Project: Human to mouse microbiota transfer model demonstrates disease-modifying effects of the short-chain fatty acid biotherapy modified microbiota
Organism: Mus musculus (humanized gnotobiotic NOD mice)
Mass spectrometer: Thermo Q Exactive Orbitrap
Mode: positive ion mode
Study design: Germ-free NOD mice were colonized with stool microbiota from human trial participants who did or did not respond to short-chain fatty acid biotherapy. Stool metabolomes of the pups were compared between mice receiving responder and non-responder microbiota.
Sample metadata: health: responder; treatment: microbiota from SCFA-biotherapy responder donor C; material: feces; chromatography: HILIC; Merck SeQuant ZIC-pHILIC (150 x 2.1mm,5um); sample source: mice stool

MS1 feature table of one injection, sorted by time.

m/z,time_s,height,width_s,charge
344.1321,662,1.4e6,35,-
312.1563,662,1.3e6,25,-
310.0907,662,1.3e6,78,-
276.1201,662,1.1e6,11,-
118.0772,662,1.4e6,14,-
243.1231,663,4.9e6,13,-
375.1918,663,4.9e6,18,1
239.1029,663,2.9e6,30,-
196.0612,663,2.2e6,51,-
261.1087,663,2.1e6,16,-
179.1072,663,2.1e6,15,-
329.1706,663,1.3e6,9,-
92.1104,663,1.2e6,15,-
375.2242,663,1.2e6,45,-
236.0924,664,4.6e6,20,-
174.1241,664,4.1e6,15,-
289.1129,664,2.0e6,14,-
297.1810,664,1.6e6,16,-
255.1455,664,1.2e6,28,-
211.1062,665,5.4e6,17,-
176.1286,665,3.6e6,22,-
325.1386,665,2.5e6,75,-
100.0758,665,2.0e6,18,-
118.0951,665,1.7e6,11,-
298.1282,665,1.2e6,16,-
176.0923,666,4.4e6,17,-
152.0704,666,1.6e6,15,-
387.1880,666,1.6e6,12,-
236.0670,666,1.5e6,12,-
371.1820,666,1.3e6,18,-
227.1142,666,1.3e6,21,-
223.0960,666,1.1e6,14,-
210.0765,667,3.0e6,49,-
311.1594,667,2.2e6,22,-
243.0979,667,1.7e6,17,-
238.0695,667,1.6e6,16,-
278.1502,667,1.6e6,31,-
227.0532,667,1.3e6,16,-
187.0718,668,3.1e6,16,-
299.1728,668,1.4e6,15,-
180.1161,668,1.2e6,15,-
212.1397,668,1.1e6,13,-
447.1547,668,1.1e6,15,-
346.0919,669,2.2e6,15,-
334.0919,669,2.1e6,15,-
359.1449,669,1.3e6,24,-
202.1081,670,3.9e6,57,1
252.0868,670,3.6e6,20,-
225.0874,670,2.6e6,37,-
292.1657,670,2.2e6,15,-
277.1036,670,1.7e6,40,-
322.1759,670,1.7e6,14,-
284.0747,670,1.5e6,22,-
172.0973,670,1.4e6,49,-
333.1026,670,1.4e6,9,-
275.1604,670,1.3e6,25,-
170.0930,670,1.1e6,14,-
313.1257,671,1.4e6,16,-
344.1501,672,2.7e6,14,-
315.1575,672,2.5e6,12,-
202.0715,672,1.6e6,55,-
203.1397,672,1.4e6,20,-
226.0153,672,1.1e6,18,-
194.0820,672,1.1e6,16,-
351.1547,672,1.1e6,39,-
206.1392,672,1.9e6,14,-
266.1602,672,1.3e6,20,-
273.1079,673,3.5e6,19,-
144.6181,673,3.5e6,16,-
415.1814,673,1.5e6,36,-
190.0715,673,1.4e6,33,-
118.1019,673,1.1e6,14,-
322.1498,673,1.1e6,25,-
144.1023,674,5.3e6,16,-
239.1395,674,2.6e6,36,-
265.1552,674,2.4e6,14,-
472.1995,674,2.1e6,15,-
287.1628,674,1.6e6,14,-
369.1660,674,1.4e6,39,-
171.1020,674,1.1e6,11,-
382.1979,674,1.0e6,62,-
702.4964,674,1.0e6,103,-
211.0947,675,4.8e6,13,-
288.2286,675,2.3e6,16,-
343.1985,675,2.3e6,18,-
285.1442,675,1.5e6,96,-
385.1602,675,1.3e6,20,-
298.1146,675,1.2e6,26,-
188.1034,676,3.8e6,18,-
195.1135,676,2.3e6,16,-
394.1511,676,1.5e6,8,-
281.1618,676,1.1e6,15,-
522.2114,676,1.1e6,19,-
236.1288,677,2.8e6,14,-
339.1686,677,1.2e6,16,-
324.1923,677,1.1e6,27,-
246.1648,677,1.1e6,8,-
119.0553,677,1.1e6,16,-
158.0928,678,3.8e6,17,-
271.1290,678,3.1e6,56,-
